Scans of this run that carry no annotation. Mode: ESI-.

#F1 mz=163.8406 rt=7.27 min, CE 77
45.2696:21
46.0096:20
53.4818:20
54.1694:25
59.5332:22
94.9497:24
163.8406:100

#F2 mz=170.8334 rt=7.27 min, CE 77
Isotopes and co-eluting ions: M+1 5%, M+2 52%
125.8945:1
126.9063:1
170.8335:100

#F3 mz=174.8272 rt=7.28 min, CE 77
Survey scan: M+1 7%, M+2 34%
43.0604:3
59.0139:3
85.0388:3
163.8411:3
174.8288:100

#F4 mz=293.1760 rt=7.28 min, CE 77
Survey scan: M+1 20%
57.8907:8
91.0483:7
220.1475:51
221.1551:100
236.1055:43

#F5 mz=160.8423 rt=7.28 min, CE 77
41.7849:17
63.1153:18
76.9032:20
104.4392:17
160.8425:100

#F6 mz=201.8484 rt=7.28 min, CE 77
59.0140:100
60.0173:16
61.9885:40

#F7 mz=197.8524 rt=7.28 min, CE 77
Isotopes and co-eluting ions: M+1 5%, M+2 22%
45.9937:4
61.9885:100
197.8524:3

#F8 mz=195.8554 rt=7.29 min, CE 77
45.9936:4
46.3137:3
58.4970:3
61.9885:100
74.0723:3
81.4569:3

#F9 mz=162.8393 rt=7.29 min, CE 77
50.0661:18
61.9886:47
124.0436:17
162.8391:100

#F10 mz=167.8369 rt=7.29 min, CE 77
55.6714:19
79.1229:14
84.3768:15
92.4586:17
132.8682:100
156.5584:15
167.8356:29

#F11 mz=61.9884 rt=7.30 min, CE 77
45.9935:7
61.9885:100

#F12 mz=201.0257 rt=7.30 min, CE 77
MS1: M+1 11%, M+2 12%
59.0139:100
157.0359:6
201.0258:5

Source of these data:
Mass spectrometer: Thermo Orbitrap Exploris 240
Sample: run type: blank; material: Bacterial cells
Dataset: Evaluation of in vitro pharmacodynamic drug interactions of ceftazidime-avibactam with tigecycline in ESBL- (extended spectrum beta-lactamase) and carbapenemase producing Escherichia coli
